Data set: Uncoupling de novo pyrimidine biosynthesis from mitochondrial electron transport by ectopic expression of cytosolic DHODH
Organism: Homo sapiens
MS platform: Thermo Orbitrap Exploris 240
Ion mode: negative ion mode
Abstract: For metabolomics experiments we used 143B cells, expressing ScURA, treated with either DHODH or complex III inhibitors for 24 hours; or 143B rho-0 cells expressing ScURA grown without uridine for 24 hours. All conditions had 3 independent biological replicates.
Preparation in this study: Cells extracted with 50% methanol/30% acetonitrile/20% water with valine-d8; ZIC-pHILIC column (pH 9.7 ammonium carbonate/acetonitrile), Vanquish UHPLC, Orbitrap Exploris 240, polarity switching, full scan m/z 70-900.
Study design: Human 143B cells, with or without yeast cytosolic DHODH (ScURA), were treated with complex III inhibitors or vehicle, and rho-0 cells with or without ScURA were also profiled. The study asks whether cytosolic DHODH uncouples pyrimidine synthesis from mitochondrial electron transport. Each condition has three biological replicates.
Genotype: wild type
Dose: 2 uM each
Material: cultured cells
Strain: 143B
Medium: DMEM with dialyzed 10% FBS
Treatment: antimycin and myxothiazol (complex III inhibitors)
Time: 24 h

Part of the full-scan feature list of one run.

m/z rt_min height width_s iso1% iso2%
237.124 7.28 9.0e5 12 - -
195.811 7.28 8.0e5 5 - -
231.099 7.28 6.8e5 10 - -
366.108 7.28 5.4e5 14 - -
368.108 7.28 3.9e5 5 - -
260.980 7.28 3.3e5 4 - -
173.046 7.28 2.9e5 10 - -
806.278 7.28 2.5e5 8 - -
588.658 7.28 2.5e5 10 - -
159.066 7.28 2.0e5 32 - -
226.049 7.28 1.8e5 7 - -
63.809 7.28 1.6e5 15 - -
297.244 7.30 5.1e5 10 - -
185.118 7.30 4.5e5 17 - -
307.115 7.30 3.4e5 17 - -
269.249 7.30 2.8e5 43 - -
270.216 7.30 2.7e5 9 - -
143.071 7.30 2.6e5 8 - -
185.082 7.30 2.5e5 10 - -
185.155 7.30 2.1e5 17 - -
173.082 7.30 2.0e5 26 - -
289.068 7.30 1.7e5 4 - -
130.051 7.30 1.6e5 32 - -
88.040 7.32 1.6e6 4 - -
256.096 7.32 9.4e5 8 - -
197.022 7.32 8.9e5 6 - -
269.212 7.32 8.1e5 60 - -
129.056 7.32 6.7e5 76 - -
60.986 7.32 3.7e5 13 - -
80.965 7.32 3.2e5 13 - -
547.168 7.32 3.1e5 11 - -
316.116 7.32 2.7e5 9 - -
157.051 7.32 2.0e5 9 - -
114.020 7.32 1.2e5 9 - -
328.117 7.33 4.6e5 7 - -
460.106 7.33 4.3e5 7 - -
85.029 7.33 3.3e5 7 - -
271.228 7.33 2.7e5 28 - -
293.010 7.33 2.4e5 12 - -
78.959 7.33 1.9e5 6 - -
